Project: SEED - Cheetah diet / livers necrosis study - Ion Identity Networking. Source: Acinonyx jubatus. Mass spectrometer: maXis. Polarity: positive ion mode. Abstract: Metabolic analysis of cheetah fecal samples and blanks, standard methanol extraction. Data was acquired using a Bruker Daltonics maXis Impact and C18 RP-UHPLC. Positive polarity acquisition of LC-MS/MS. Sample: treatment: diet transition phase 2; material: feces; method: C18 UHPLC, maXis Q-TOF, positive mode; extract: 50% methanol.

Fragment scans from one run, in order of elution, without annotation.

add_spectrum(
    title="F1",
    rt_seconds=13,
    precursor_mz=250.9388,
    ions=[
    (84.9588, 66),
    (132.1024, 999),
    (133.1060, 83),
    (140.9173, 65),
    (156.0320, 40),
    (158.9264, 89),
    (163.9692, 244),
    (181.9792, 182),
    (199.9884, 140)
]
)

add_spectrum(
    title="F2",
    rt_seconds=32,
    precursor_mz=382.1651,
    ions=[
    (84.9600, 115),
    (138.0228, 58),
    (156.0328, 141),
    (174.0438, 85),
    (184.0282, 956),
    (185.0297, 103),
    (202.0390, 999),
    (203.0429, 87),
    (220.0483, 306),
    (283.0967, 225)
]
)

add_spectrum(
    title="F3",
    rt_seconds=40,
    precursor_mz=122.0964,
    ions=[
    (77.0383, 390),
    (79.0544, 395),
    (95.0482, 179),
    (103.0543, 902),
    (104.0571, 94),
    (105.0450, 261),
    (105.0696, 999),
    (106.0732, 146)
]
)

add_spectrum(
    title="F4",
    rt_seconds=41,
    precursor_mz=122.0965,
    ions=[
    (77.0387, 678),
    (78.0447, 57),
    (79.0542, 398),
    (95.0496, 179),
    (103.0542, 778),
    (104.0581, 65),
    (105.0448, 180),
    (105.0697, 999),
    (106.0734, 73)
]
)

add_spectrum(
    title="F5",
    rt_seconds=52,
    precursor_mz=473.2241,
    ions=[
    (116.0701, 145),
    (161.0709, 44),
    (166.0500, 43),
    (195.0767, 598),
    (196.0827, 49),
    (213.0887, 40),
    (223.0718, 999),
    (224.0756, 125),
    (294.1450, 57)
]
)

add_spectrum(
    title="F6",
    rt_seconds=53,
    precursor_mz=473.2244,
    ions=[
    (116.0719, 150),
    (167.0808, 45),
    (179.0810, 45),
    (195.0769, 685),
    (196.0796, 82),
    (223.0721, 999),
    (224.0740, 207),
    (294.1456, 97),
    (322.1404, 92)
]
)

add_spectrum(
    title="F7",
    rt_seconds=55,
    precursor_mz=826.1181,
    ions=[
    (188.0707, 362),
    (189.0758, 52),
    (205.0972, 139),
    (622.0283, 999),
    (623.0365, 155)
]
)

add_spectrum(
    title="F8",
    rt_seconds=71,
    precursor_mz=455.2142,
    ions=[
    (116.0706, 111),
    (195.0762, 744),
    (196.0810, 74),
    (223.0717, 999),
    (224.0747, 132),
    (294.1444, 93),
    (322.1399, 72)
]
)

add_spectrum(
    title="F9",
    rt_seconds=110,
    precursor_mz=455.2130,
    ions=[
    (116.0693, 104),
    (195.0763, 740),
    (196.0831, 67),
    (223.0717, 999),
    (224.0732, 168),
    (294.1466, 107),
    (322.1354, 80)
]
)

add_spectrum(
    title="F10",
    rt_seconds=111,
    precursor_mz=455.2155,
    ions=[
    (116.0696, 120),
    (195.0762, 781),
    (196.0790, 56),
    (223.0709, 999),
    (224.0732, 165),
    (225.0769, 40),
    (294.1439, 111),
    (322.1425, 115)
]
)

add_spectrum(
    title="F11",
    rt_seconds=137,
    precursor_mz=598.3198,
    ions=[
    (127.0853, 67),
    (129.1030, 130),
    (155.0824, 464),
    (172.1090, 89),
    (189.0875, 518),
    (226.1575, 243),
    (254.1508, 321),
    (255.1527, 142),
    (267.1855, 70),
    (283.1727, 205),
    (285.1928, 87),
    (311.1721, 999),
    (312.1748, 198),
    (382.2466, 731),
    (383.2495, 176),
    (410.2404, 720),
    (411.2454, 125),
    (598.3179, 398)
]
)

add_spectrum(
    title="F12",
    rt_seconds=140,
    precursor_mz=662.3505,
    ions=[
    (141.1044, 68),
    (231.1137, 245),
    (248.1396, 70),
    (345.1931, 348),
    (346.1886, 70),
    (373.1873, 621),
    (374.1893, 140),
    (384.2052, 70),
    (402.2152, 489),
    (403.2178, 194),
    (430.2069, 776),
    (431.2138, 144),
    (432.2134, 99),
    (472.2526, 87),
    (529.2780, 999),
    (530.2805, 340),
    (547.2824, 58),
    (622.0309, 501)
]
)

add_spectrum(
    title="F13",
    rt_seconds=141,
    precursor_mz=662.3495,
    ions=[
    (70.0682, 81),
    (193.0971, 74),
    (226.1140, 103),
    (231.1139, 261),
    (244.1264, 155),
    (345.1922, 473),
    (346.1885, 74),
    (373.1863, 755),
    (374.1884, 130),
    (402.2154, 593),
    (403.2142, 171),
    (430.2053, 662),
    (431.2108, 148),
    (472.2666, 85),
    (529.2775, 999),
    (530.2822, 270),
    (602.0283, 76),
    (622.0308, 384)
]
)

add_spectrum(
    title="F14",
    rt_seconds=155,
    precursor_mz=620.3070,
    ions=[
    (269.9364, 43),
    (289.9433, 55),
    (291.9419, 44),
    (331.9559, 98),
    (333.9476, 46),
    (351.9554, 48),
    (353.9570, 50),
    (393.9703, 192),
    (413.9772, 91),
    (415.9712, 110),
    (455.9887, 174),
    (457.9879, 41),
    (475.9937, 166),
    (477.9881, 345),
    (478.9915, 62),
    (540.0057, 999),
    (541.0122, 101),
    (558.0169, 325)
]
)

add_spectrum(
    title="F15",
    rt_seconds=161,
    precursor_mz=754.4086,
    ions=[
    (187.1073, 220),
    (255.1454, 136),
    (274.1386, 126),
    (283.1431, 178),
    (297.1931, 117),
    (325.1896, 117),
    (354.2129, 298),
    (382.2078, 543),
    (434.2069, 118),
    (451.2331, 156),
    (453.2823, 243),
    (469.2412, 138),
    (481.2816, 384),
    (550.2955, 146),
    (568.3072, 256),
    (569.3054, 139),
    (598.3158, 200),
    (754.4075, 999)
]
)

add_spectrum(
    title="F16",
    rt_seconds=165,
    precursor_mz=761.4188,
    ions=[
    (140.0670, 104),
    (143.0842, 56),
    (173.0907, 59),
    (345.1902, 205),
    (373.1884, 999),
    (374.1907, 233),
    (390.2161, 57),
    (430.2169, 108),
    (444.2620, 69),
    (472.2578, 599),
    (473.2610, 178),
    (529.2838, 195),
    (530.2750, 61),
    (587.3243, 254),
    (588.3223, 106),
    (628.3465, 541),
    (629.3459, 237),
    (630.3557, 92)
]
)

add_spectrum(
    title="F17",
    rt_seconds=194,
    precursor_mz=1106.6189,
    ions=[
    (173.0913, 106),
    (189.0845, 44),
    (382.2094, 65),
    (415.1968, 44),
    (451.2287, 58),
    (452.2894, 43),
    (453.2879, 42),
    (463.2574, 41),
    (509.3026, 43),
    (598.3187, 61),
    (599.3156, 44),
    (655.3417, 137),
    (734.4199, 90),
    (833.4926, 146),
    (834.4904, 56),
    (920.5096, 124),
    (921.5247, 59),
    (1106.6187, 999)
]
)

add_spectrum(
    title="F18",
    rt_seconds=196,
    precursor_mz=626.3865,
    ions=[
    (155.0821, 84),
    (268.1661, 68),
    (414.2346, 165),
    (541.0095, 109),
    (623.0312, 999),
    (624.0341, 236)
]
)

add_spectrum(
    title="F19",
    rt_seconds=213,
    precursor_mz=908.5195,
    ions=[
    (129.1011, 68),
    (155.0802, 88),
    (173.0924, 166),
    (189.0869, 199),
    (229.1549, 264),
    (230.1577, 65),
    (286.1752, 68),
    (383.2294, 999),
    (384.2327, 226),
    (413.2146, 69),
    (427.2305, 169),
    (482.2982, 98),
    (498.3065, 180),
    (499.3049, 76),
    (508.2863, 186),
    (526.2996, 368),
    (527.3018, 75),
    (908.5186, 430)
]
)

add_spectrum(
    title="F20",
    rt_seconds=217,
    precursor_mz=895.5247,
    ions=[
    (70.0651, 190),
    (129.1030, 167),
    (155.0806, 220),
    (173.0934, 353),
    (189.0874, 378),
    (217.1176, 551),
    (254.1512, 150),
    (313.1883, 192),
    (398.2744, 168),
    (415.1953, 158),
    (470.2618, 765),
    (471.2619, 263),
    (566.3336, 211),
    (571.3098, 589),
    (651.4202, 175),
    (679.4125, 999),
    (680.4185, 269),
    (895.5288, 617)
]
)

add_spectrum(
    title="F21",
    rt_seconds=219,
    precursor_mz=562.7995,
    ions=[
    (70.0643, 79),
    (86.0986, 68),
    (116.0724, 63),
    (120.0810, 104),
    (172.0728, 77),
    (183.1474, 134),
    (186.1277, 79),
    (189.0902, 108),
    (201.1190, 56),
    (214.1177, 111),
    (215.1391, 999),
    (230.1121, 55),
    (263.1375, 56),
    (311.1656, 68),
    (349.1512, 49),
    (357.2005, 57),
    (379.6722, 60),
    (503.1580, 54)
]
)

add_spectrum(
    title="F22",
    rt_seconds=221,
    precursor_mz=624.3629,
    ions=[
    (477.9908, 44),
    (540.0052, 105),
    (622.0286, 999)
]
)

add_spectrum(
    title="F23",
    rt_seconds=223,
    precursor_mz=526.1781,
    ions=[
    (369.1747, 65),
    (387.1848, 80),
    (405.1943, 104),
    (485.1526, 667),
    (486.1545, 164),
    (487.1588, 59),
    (503.1613, 999),
    (504.1642, 297),
    (505.1685, 83)
]
)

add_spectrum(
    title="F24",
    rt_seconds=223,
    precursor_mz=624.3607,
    ions=[
    (477.9907, 47),
    (540.0056, 109),
    (622.0285, 999)
]
)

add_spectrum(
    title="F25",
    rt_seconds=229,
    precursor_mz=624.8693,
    ions=[
    (477.9911, 46),
    (540.0068, 112),
    (622.0287, 999),
    (623.0320, 172)
]
)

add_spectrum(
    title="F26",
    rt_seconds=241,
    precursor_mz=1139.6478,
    ions=[
    (129.1029, 49),
    (173.0910, 191),
    (189.0862, 145),
    (217.1194, 73),
    (415.1945, 59),
    (470.2624, 198),
    (471.2639, 92),
    (523.3213, 126),
    (557.3000, 54),
    (558.3248, 52),
    (583.3470, 77),
    (670.3868, 307),
    (671.3980, 130),
    (895.5483, 52),
    (923.5422, 282),
    (924.5450, 120),
    (925.5303, 77),
    (1139.6458, 999)
]
)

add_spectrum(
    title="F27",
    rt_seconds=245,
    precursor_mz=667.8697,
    ions=[
    (70.0662, 97),
    (169.1329, 53),
    (183.1494, 106),
    (197.1285, 51),
    (211.1456, 99),
    (214.1163, 45),
    (229.1552, 999),
    (230.1590, 132),
    (584.2377, 40),
    (622.0261, 236),
    (623.0346, 55)
]
)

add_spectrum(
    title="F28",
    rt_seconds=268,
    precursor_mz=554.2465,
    ions=[
    (479.2271, 35),
    (484.2492, 33),
    (500.2226, 51),
    (502.2575, 42),
    (518.2181, 34),
    (536.2377, 170),
    (537.2422, 111),
    (554.2455, 999)
]
)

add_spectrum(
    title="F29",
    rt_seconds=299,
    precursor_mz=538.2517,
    ions=[
    (502.2321, 107),
    (503.2303, 34),
    (520.2401, 281),
    (521.2455, 119),
    (538.2493, 999)
]
)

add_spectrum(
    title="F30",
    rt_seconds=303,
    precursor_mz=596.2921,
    ions=[
    (578.2804, 79),
    (579.2836, 28),
    (594.2808, 108),
    (594.3540, 33),
    (596.2944, 999)
]
)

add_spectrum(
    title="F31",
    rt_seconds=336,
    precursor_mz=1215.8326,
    ions=[
    (819.5099, 102),
    (820.5119, 95),
    (821.5234, 816),
    (822.5272, 427),
    (823.5388, 999),
    (824.5425, 499),
    (825.5434, 144)
]
)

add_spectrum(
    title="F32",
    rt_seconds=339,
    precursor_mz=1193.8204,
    ions=[
    (413.2668, 999),
    (414.2703, 256),
    (803.5430, 130),
    (804.5452, 71)
]
)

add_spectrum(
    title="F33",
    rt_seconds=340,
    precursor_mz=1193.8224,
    ions=[
    (411.2577, 75),
    (413.2660, 999),
    (414.2696, 271),
    (415.2802, 81),
    (455.2825, 50),
    (801.4989, 54),
    (803.5431, 145),
    (804.5446, 90),
    (805.5533, 53)
]
)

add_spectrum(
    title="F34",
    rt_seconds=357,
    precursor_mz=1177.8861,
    ions=[
    (339.2690, 62),
    (357.2797, 999),
    (358.2830, 265),
    (375.2899, 193),
    (376.2932, 52),
    (785.5930, 162),
    (786.5961, 86)
]
)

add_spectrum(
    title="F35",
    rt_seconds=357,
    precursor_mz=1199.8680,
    ions=[
    (415.2827, 999),
    (416.2862, 258),
    (417.2886, 42),
    (433.2934, 129),
    (807.5745, 194),
    (808.5780, 104)
]
)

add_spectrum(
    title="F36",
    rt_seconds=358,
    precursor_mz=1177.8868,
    ions=[
    (339.2693, 66),
    (357.2798, 999),
    (358.2831, 281),
    (375.2902, 195),
    (376.2934, 51),
    (785.5932, 160),
    (786.5966, 84)
]
)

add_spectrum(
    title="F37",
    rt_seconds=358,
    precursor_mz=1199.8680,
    ions=[
    (413.2672, 171),
    (414.2707, 50),
    (415.2828, 999),
    (416.2864, 248),
    (433.2933, 134),
    (807.5751, 197),
    (808.5779, 99)
]
)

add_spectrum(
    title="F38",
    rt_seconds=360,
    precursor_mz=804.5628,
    ions=[
    (357.2796, 105),
    (413.2667, 999),
    (414.2704, 253),
    (415.2819, 303),
    (416.2850, 55)
]
)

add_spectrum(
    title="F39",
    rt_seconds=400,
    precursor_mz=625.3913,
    ions=[
    (477.9887, 44),
    (540.0066, 109),
    (622.0289, 999),
    (623.0319, 249),
    (625.3918, 42)
]
)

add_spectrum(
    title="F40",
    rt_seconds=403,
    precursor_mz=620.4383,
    ions=[
    (289.9439, 72),
    (290.9258, 43),
    (309.9501, 43),
    (331.9527, 82),
    (351.9619, 66),
    (393.9705, 196),
    (395.9645, 51),
    (413.9797, 100),
    (415.9740, 129),
    (455.9869, 200),
    (457.9851, 77),
    (475.9940, 204),
    (477.9906, 428),
    (540.0052, 999),
    (541.0075, 105),
    (558.0162, 249)
]
)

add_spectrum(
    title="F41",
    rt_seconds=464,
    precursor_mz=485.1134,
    ions=[
    (225.0491, 63),
    (485.1123, 999)
]
)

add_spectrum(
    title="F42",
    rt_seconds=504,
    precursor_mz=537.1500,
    ions=[
    (73.0461, 108),
    (207.0316, 104),
    (223.0643, 675),
    (224.0637, 120),
    (225.0438, 325),
    (226.0436, 120),
    (266.9981, 363),
    (281.0535, 202),
    (285.0087, 564),
    (286.0082, 188),
    (287.0108, 88),
    (299.0614, 418),
    (300.0631, 130),
    (303.0201, 100),
    (355.0700, 999),
    (356.0732, 281),
    (357.0660, 269),
    (371.1005, 156)
]
)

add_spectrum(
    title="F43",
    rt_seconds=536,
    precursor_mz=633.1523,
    ions=[
    (223.0625, 76),
    (225.0625, 44),
    (283.0481, 25),
    (285.0143, 37),
    (287.0029, 35),
    (299.0638, 51),
    (301.0648, 31),
    (343.0161, 28),
    (355.0684, 100),
    (356.0714, 105),
    (357.0694, 168),
    (358.0673, 47),
    (373.0946, 27),
    (431.0824, 44),
    (633.1493, 999)
]
)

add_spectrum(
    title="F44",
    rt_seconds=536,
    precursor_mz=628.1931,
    ions=[
    (73.0473, 104),
    (149.0450, 100),
    (223.0643, 439),
    (225.0474, 230),
    (267.0006, 157),
    (281.0539, 152),
    (282.0575, 80),
    (285.0096, 299),
    (297.0839, 108),
    (299.0611, 407),
    (341.0137, 93),
    (355.0687, 999),
    (356.0698, 281),
    (357.0673, 144),
    (359.0277, 229),
    (371.1011, 224),
    (372.1009, 134),
    (429.0902, 115)
]
)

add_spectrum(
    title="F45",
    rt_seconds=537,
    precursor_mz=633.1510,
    ions=[
    (223.0650, 49),
    (224.0648, 41),
    (225.0447, 58),
    (227.0404, 26),
    (281.0518, 28),
    (285.0103, 40),
    (287.0114, 33),
    (299.0631, 40),
    (300.0630, 24),
    (301.0598, 24),
    (355.0673, 59),
    (356.0714, 53),
    (357.0674, 154),
    (358.0698, 35),
    (360.0280, 24),
    (361.0278, 25),
    (373.0956, 29),
    (633.1497, 999)
]
)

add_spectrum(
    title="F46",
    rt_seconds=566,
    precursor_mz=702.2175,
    ions=[
    (223.0637, 365),
    (225.0444, 151),
    (266.9998, 122),
    (281.0482, 184),
    (285.0120, 175),
    (297.0807, 171),
    (299.0630, 423),
    (341.0168, 210),
    (342.0172, 106),
    (355.0714, 999),
    (356.0717, 344),
    (357.0673, 170),
    (359.0288, 269),
    (360.0301, 181),
    (371.1014, 353),
    (372.1030, 110),
    (429.0937, 173),
    (430.0898, 137)
]
)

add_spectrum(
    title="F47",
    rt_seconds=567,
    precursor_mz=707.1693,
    ions=[
    (149.0452, 20),
    (223.0635, 27),
    (224.0636, 20),
    (225.0615, 22),
    (285.0101, 25),
    (287.0080, 22),
    (299.0629, 34),
    (300.0640, 24),
    (355.0694, 49),
    (356.0735, 37),
    (357.0661, 82),
    (358.0702, 20),
    (359.0258, 22),
    (361.0275, 36),
    (371.1015, 24),
    (372.1030, 17),
    (431.0837, 31),
    (707.1683, 999)
]
)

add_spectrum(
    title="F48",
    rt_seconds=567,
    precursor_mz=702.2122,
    ions=[
    (223.0637, 360),
    (225.0448, 130),
    (266.9991, 108),
    (281.0522, 201),
    (285.0091, 242),
    (297.0827, 91),
    (299.0620, 399),
    (300.0609, 93),
    (301.0596, 78),
    (341.0202, 190),
    (342.0199, 80),
    (355.0709, 999),
    (356.0715, 335),
    (357.0682, 132),
    (359.0285, 308),
    (360.0294, 125),
    (371.1024, 232),
    (429.0894, 159)
]
)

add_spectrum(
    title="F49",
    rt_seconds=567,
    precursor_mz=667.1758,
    ions=[
    (73.0468, 168),
    (149.0445, 260),
    (167.0576, 173),
    (221.0854, 238),
    (225.0427, 305),
    (239.0959, 259),
    (285.0096, 204),
    (299.0623, 157),
    (311.2947, 368),
    (341.0173, 553),
    (342.0177, 201),
    (343.0150, 124),
    (355.0685, 289),
    (356.0710, 135),
    (359.0284, 999),
    (360.0302, 418),
    (361.0262, 164),
    (429.0903, 322)
]
)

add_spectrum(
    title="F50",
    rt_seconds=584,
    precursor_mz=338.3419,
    ions=[
    (69.0706, 579),
    (97.0992, 789),
    (109.1015, 506),
    (114.0905, 999),
    (135.1133, 487),
    (296.3266, 801),
    (336.1975, 623),
    (338.3386, 537)
]
)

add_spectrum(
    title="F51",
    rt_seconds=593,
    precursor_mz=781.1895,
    ions=[
    (149.0415, 41),
    (223.0644, 175),
    (224.0636, 34),
    (281.0536, 43),
    (299.0639, 108),
    (300.0617, 78),
    (301.0586, 34),
    (355.0681, 138),
    (356.0693, 110),
    (357.0698, 198),
    (359.0357, 45),
    (361.0244, 49),
    (371.0967, 60),
    (372.1039, 45),
    (373.1005, 56),
    (430.0836, 47),
    (587.5433, 44),
    (781.1843, 999)
]
)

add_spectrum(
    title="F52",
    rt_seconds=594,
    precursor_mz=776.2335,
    ions=[
    (167.0548, 124),
    (223.0643, 400),
    (225.0434, 97),
    (266.9995, 98),
    (281.0515, 163),
    (285.0100, 129),
    (299.0614, 461),
    (300.0659, 111),
    (301.0600, 104),
    (341.0172, 184),
    (355.0697, 999),
    (356.0707, 388),
    (357.0684, 181),
    (359.0303, 311),
    (360.0297, 137),
    (371.1003, 350),
    (429.0880, 279),
    (430.0900, 98)
]
)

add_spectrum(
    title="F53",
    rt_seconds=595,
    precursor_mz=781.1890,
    ions=[
    (223.0632, 91),
    (285.0127, 55),
    (299.0616, 85),
    (300.0647, 46),
    (301.0601, 45),
    (343.0180, 50),
    (355.0700, 131),
    (356.0710, 133),
    (357.0689, 155),
    (358.0688, 76),
    (359.0318, 64),
    (360.0286, 43),
    (361.0252, 47),
    (371.1039, 45),
    (372.1069, 55),
    (373.0991, 76),
    (431.0858, 54),
    (781.1880, 999)
]
)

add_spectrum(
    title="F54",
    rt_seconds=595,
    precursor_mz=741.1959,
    ions=[
    (147.0652, 270),
    (149.0451, 463),
    (167.0560, 243),
    (221.0849, 189),
    (225.0431, 214),
    (239.0956, 262),
    (281.0513, 583),
    (299.0627, 999),
    (300.0642, 248),
    (301.0589, 163),
    (341.0178, 254),
    (344.9792, 165),
    (355.0692, 250),
    (359.0294, 485),
    (360.0280, 165),
    (415.0361, 273),
    (416.0405, 140),
    (429.0886, 122)
]
)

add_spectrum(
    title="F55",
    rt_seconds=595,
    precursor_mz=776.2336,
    ions=[
    (223.0635, 340),
    (266.9996, 110),
    (281.0511, 206),
    (285.0099, 212),
    (299.0637, 302),
    (300.0628, 124),
    (341.0184, 146),
    (355.0705, 999),
    (356.0708, 375),
    (357.0689, 245),
    (359.0278, 324),
    (360.0317, 160),
    (371.1024, 292),
    (372.1013, 122),
    (373.0966, 98),
    (429.0892, 216),
    (430.0876, 100),
    (445.1204, 96)
]
)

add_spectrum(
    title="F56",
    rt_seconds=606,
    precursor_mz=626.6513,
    ions=[
    (190.9035, 106),
    (223.0645, 78),
    (250.9141, 44),
    (329.9563, 65),
    (331.9539, 59),
    (394.9720, 57),
    (456.9973, 41),
    (477.9911, 60),
    (478.9905, 44),
    (541.0128, 101),
    (542.0057, 95),
    (559.0175, 43),
    (623.0326, 972),
    (624.0363, 999),
    (625.0392, 73)
]
)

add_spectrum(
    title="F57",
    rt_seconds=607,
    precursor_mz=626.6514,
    ions=[
    (190.9003, 77),
    (223.0617, 50),
    (355.0687, 87),
    (356.0713, 51),
    (394.9669, 64),
    (475.9969, 42),
    (477.9874, 55),
    (478.9949, 73),
    (540.0106, 81),
    (541.0035, 160),
    (542.0129, 102),
    (559.0172, 45),
    (560.0248, 53),
    (622.0245, 51),
    (622.9620, 52),
    (623.0322, 963),
    (624.0333, 999),
    (625.0409, 81)
]
)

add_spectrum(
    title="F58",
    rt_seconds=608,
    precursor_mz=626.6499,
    ions=[
    (190.9039, 80),
    (192.9027, 40),
    (299.0582, 57),
    (355.0690, 93),
    (393.9734, 43),
    (394.9750, 50),
    (414.9795, 42),
    (456.9868, 44),
    (475.9985, 53),
    (477.9898, 75),
    (478.9985, 58),
    (540.0089, 60),
    (541.0091, 224),
    (542.0085, 96),
    (560.0231, 41),
    (623.0317, 999),
    (624.0329, 745),
    (625.0306, 89)
]
)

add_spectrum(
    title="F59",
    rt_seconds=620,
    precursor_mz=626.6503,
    ions=[
    (190.8999, 67),
    (223.0618, 70),
    (247.9347, 47),
    (285.0064, 41),
    (355.0728, 41),
    (371.1006, 53),
    (393.9677, 74),
    (394.9753, 43),
    (414.9825, 69),
    (477.0003, 41),
    (477.9937, 46),
    (540.0131, 52),
    (541.0072, 220),
    (542.0131, 85),
    (622.0262, 43),
    (623.0335, 999),
    (624.0353, 754),
    (625.0367, 105)
]
)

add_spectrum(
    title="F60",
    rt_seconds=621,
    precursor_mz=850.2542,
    ions=[
    (149.0445, 84),
    (223.0631, 230),
    (281.0511, 186),
    (285.0095, 121),
    (299.0624, 276),
    (300.0642, 80),
    (341.0181, 169),
    (355.0696, 999),
    (356.0716, 321),
    (357.0698, 230),
    (359.0292, 265),
    (360.0294, 109),
    (371.1003, 418),
    (372.1019, 160),
    (373.0965, 120),
    (429.0885, 284),
    (430.0868, 114),
    (445.1223, 186)
]
)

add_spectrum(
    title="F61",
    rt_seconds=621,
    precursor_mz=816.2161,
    ions=[
    (147.0641, 79),
    (149.0449, 210),
    (167.0557, 152),
    (221.0855, 204),
    (225.0457, 158),
    (239.0956, 326),
    (266.9992, 117),
    (281.0522, 244),
    (282.0525, 80),
    (285.0103, 207),
    (299.0617, 506),
    (300.0621, 160),
    (341.0188, 123),
    (355.0713, 999),
    (356.0700, 332),
    (357.0667, 204),
    (359.0302, 154),
    (415.0406, 148)
]
)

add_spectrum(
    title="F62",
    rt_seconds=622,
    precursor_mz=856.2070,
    ions=[
    (223.0644, 94),
    (225.0606, 74),
    (282.0517, 74),
    (285.0133, 77),
    (299.0658, 133),
    (300.0602, 64),
    (301.0617, 72),
    (355.0722, 352),
    (356.0701, 232),
    (357.0679, 293),
    (358.0706, 124),
    (359.0269, 81),
    (359.0650, 68),
    (361.0242, 89),
    (373.0999, 105),
    (430.0915, 64),
    (431.0886, 79),
    (856.2097, 999)
]
)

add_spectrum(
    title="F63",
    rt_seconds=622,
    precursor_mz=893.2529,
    ions=[
    (149.0451, 100),
    (221.0838, 100),
    (223.0626, 260),
    (239.0956, 126),
    (281.0491, 124),
    (285.0102, 97),
    (297.0840, 116),
    (299.0629, 260),
    (341.0150, 111),
    (355.0702, 999),
    (356.0701, 378),
    (357.0677, 165),
    (359.0295, 237),
    (371.1006, 209),
    (415.0398, 113),
    (429.0884, 281),
    (430.0899, 106),
    (445.1189, 119)
]
)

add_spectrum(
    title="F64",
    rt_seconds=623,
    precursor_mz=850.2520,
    ions=[
    (223.0631, 185),
    (266.9998, 88),
    (281.0515, 106),
    (285.0099, 150),
    (297.0839, 72),
    (299.0627, 234),
    (341.0157, 123),
    (355.0706, 999),
    (356.0707, 363),
    (357.0691, 179),
    (359.0284, 303),
    (360.0307, 94),
    (371.1009, 350),
    (372.1046, 132),
    (373.0926, 77),
    (429.0910, 206),
    (430.0892, 100),
    (445.1219, 89)
]
)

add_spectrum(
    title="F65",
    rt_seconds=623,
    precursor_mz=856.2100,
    ions=[
    (223.0621, 121),
    (266.9983, 79),
    (285.0057, 89),
    (299.0646, 106),
    (300.0652, 82),
    (301.0583, 119),
    (355.0686, 374),
    (356.0696, 246),
    (357.0693, 456),
    (358.0695, 136),
    (359.0288, 103),
    (361.0250, 116),
    (371.1000, 79),
    (373.0991, 133),
    (429.0886, 70),
    (430.0863, 67),
    (431.0939, 81),
    (856.2059, 999)
]
)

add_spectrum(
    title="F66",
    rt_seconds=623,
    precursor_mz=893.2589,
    ions=[
    (73.0473, 101),
    (149.0444, 111),
    (221.0839, 103),
    (223.0635, 161),
    (239.0958, 100),
    (281.0514, 168),
    (285.0091, 91),
    (299.0628, 230),
    (300.0627, 146),
    (341.0166, 143),
    (355.0700, 999),
    (356.0705, 295),
    (357.0663, 215),
    (359.0282, 198),
    (360.0296, 117),
    (371.1031, 295),
    (372.1028, 102),
    (429.0898, 295)
]
)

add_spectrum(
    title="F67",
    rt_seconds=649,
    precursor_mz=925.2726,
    ions=[
    (223.0659, 176),
    (225.0458, 97),
    (281.0546, 124),
    (285.0092, 158),
    (299.0638, 238),
    (341.0169, 135),
    (355.0710, 999),
    (356.0719, 321),
    (357.0683, 286),
    (359.0308, 340),
    (371.1013, 519),
    (372.1024, 215),
    (373.1008, 130),
    (429.0872, 391),
    (430.0916, 103),
    (431.0839, 128),
    (445.1194, 140),
    (922.0066, 174)
]
)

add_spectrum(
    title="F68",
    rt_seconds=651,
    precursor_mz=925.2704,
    ions=[
    (223.0640, 218),
    (281.0522, 130),
    (285.0118, 96),
    (297.0828, 105),
    (299.0626, 252),
    (341.0179, 148),
    (355.0700, 999),
    (356.0710, 276),
    (357.0692, 190),
    (359.0291, 306),
    (371.1022, 311),
    (372.1028, 125),
    (373.0971, 120),
    (429.0886, 296),
    (430.0891, 126),
    (431.0884, 81),
    (445.1199, 135),
    (922.0072, 81)
]
)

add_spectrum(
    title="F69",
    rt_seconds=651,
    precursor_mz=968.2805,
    ions=[
    (149.0435, 109),
    (223.0652, 181),
    (239.0966, 157),
    (281.0516, 174),
    (285.0113, 183),
    (299.0610, 271),
    (341.0186, 150),
    (355.0708, 999),
    (356.0691, 371),
    (357.0711, 185),
    (359.0303, 353),
    (360.0278, 111),
    (371.0998, 238),
    (372.1024, 165),
    (429.0888, 563),
    (430.0903, 286),
    (431.0843, 129),
    (445.1225, 132)
]
)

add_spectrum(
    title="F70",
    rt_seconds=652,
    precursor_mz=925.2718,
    ions=[
    (223.0645, 208),
    (281.0520, 153),
    (285.0088, 195),
    (299.0631, 263),
    (341.0158, 195),
    (355.0692, 999),
    (356.0698, 325),
    (357.0695, 297),
    (359.0287, 268),
    (360.0269, 80),
    (371.1005, 417),
    (372.1006, 147),
    (373.0977, 109),
    (429.0881, 273),
    (430.0874, 199),
    (431.0824, 78),
    (445.1212, 177),
    (922.0066, 131)
]
)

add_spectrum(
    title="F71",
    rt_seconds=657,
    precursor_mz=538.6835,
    ions=[
    (190.9000, 64),
    (225.0425, 69),
    (281.2971, 205),
    (282.2789, 999),
    (283.2856, 132),
    (285.8171, 48),
    (299.3095, 197),
    (318.7944, 284),
    (336.8038, 79),
    (355.0738, 83),
    (363.7923, 129),
    (371.0943, 43),
    (379.7798, 48),
    (381.8030, 124),
    (408.7917, 139),
    (426.7965, 133),
    (453.7854, 82)
]
)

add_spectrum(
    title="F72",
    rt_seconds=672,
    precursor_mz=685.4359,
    ions=[
    (190.9024, 9),
    (685.4352, 999)
]
)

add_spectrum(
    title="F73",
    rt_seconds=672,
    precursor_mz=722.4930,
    ions=[
    (439.2046, 46),
    (495.2656, 271),
    (496.2674, 91),
    (551.3303, 274),
    (552.3332, 73),
    (607.3903, 246),
    (608.3987, 100),
    (663.4503, 173),
    (664.4542, 99),
    (685.4355, 999),
    (686.4391, 215)
]
)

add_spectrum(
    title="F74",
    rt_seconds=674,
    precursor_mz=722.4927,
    ions=[
    (439.2020, 45),
    (495.2677, 234),
    (496.2702, 73),
    (551.3276, 255),
    (552.3265, 82),
    (607.3890, 214),
    (608.3933, 105),
    (663.4503, 179),
    (664.4626, 50),
    (685.4355, 999),
    (686.4415, 314)
]
)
